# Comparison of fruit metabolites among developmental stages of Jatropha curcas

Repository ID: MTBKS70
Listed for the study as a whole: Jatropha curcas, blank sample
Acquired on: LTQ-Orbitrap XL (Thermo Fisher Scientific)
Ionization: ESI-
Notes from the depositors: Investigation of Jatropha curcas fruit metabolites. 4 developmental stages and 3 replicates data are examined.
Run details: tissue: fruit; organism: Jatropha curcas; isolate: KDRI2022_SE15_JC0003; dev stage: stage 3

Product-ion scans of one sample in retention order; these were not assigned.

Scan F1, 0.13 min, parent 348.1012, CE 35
304.021	829
207.030	999

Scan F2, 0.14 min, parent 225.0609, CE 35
206.957	12
181.198	15
179.071	999

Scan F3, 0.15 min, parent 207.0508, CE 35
189.129	37
173.103	312
162.924	140
161.128	999
74.092	125

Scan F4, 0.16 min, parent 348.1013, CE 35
304.046	845
207.056	999

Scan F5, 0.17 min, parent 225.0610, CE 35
179.005	999

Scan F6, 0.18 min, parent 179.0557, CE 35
164.095	10
161.107	999
158.930	103
151.075	24
149.077	83
143.124	521
140.923	21
135.032	805
131.052	96
125.008	44
119.087	326
116.972	53
106.907	83
101.128	89
89.058	447
87.065	59

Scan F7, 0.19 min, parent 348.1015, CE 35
304.051	835
207.039	999

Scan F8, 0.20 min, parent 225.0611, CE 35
207.036	13
179.110	999

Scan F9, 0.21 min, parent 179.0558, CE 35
161.079	999
159.069	68
151.163	21
149.097	75
143.049	550
137.085	39
134.983	925
131.044	169
128.983	17
119.005	356
117.124	97
115.064	35
113.117	170
101.013	71
89.074	612
87.027	76
71.034	26
58.993	19

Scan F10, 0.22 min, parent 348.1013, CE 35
304.100	823
207.051	999

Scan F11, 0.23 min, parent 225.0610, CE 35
178.976	999

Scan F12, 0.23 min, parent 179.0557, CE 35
164.074	41
161.007	999
158.898	57
150.897	42
149.106	66
143.186	554
141.107	22
134.967	866
130.977	155
125.097	26
119.016	376
117.127	64
113.081	106
107.028	19
100.991	79
99.117	78
89.052	557
87.057	117
58.956	29

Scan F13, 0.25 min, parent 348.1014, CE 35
304.155	799
207.062	999

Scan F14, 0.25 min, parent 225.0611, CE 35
178.965	999

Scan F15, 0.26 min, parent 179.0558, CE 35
163.937	46
160.975	999
158.992	101
151.126	22
149.128	92
143.100	608
140.987	43
137.166	15
135.045	892
130.911	270
124.884	29
123.159	15
119.009	299
117.033	75
113.030	101
107.085	20
101.080	67
89.000	534
87.075	109
85.072	20
75.065	17
59.048	27

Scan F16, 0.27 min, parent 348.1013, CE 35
304.047	753
207.072	999

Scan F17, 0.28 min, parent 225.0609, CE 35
179.066	999

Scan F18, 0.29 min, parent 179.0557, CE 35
161.046	911
158.977	58
151.135	67
149.132	68
143.143	661
141.016	20
134.981	999
130.968	54
125.050	27
119.003	280
115.075	51
113.000	171
108.005	13
106.850	61
105.966	63
101.078	16
88.954	415
87.085	168
71.044	65
58.996	35

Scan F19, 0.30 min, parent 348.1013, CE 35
304.079	863
207.062	999

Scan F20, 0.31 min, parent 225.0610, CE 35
181.087	11
178.961	999

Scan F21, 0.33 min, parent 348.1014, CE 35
304.046	807
270.192	12
207.157	999

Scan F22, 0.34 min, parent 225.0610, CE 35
181.002	18
179.045	999

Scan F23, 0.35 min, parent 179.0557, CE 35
164.058	13
160.992	999
158.940	86
151.100	74
149.000	69
148.059	17
143.033	715
141.098	34
137.109	17
135.064	794
131.121	216
125.079	34
119.005	376
117.134	29
113.019	126
100.969	68
99.005	12
89.051	640
87.104	110
85.062	12
83.079	15

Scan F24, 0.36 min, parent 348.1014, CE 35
304.090	872
270.129	15
207.123	999

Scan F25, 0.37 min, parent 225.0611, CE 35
179.109	999
167.103	10
165.132	12

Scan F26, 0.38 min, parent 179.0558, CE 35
161.016	999
159.092	51
150.983	51
149.160	21
143.001	551
140.997	42
134.977	821
130.889	98
129.055	26
123.038	11
119.087	325
116.947	44
112.977	125
99.071	19
89.088	557
87.062	107
71.072	29
59.031	11

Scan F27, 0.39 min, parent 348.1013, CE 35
304.049	802
207.076	999

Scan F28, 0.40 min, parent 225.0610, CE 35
207.127	14
178.988	999

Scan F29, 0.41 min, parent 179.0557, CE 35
164.027	30
161.041	999
159.019	79
151.131	46
149.007	98
143.106	664
135.044	827
130.980	101
125.012	52
119.035	242
113.077	43
100.981	68
97.072	11
88.997	532
87.095	37

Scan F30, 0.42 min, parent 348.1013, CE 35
304.064	858
207.092	999
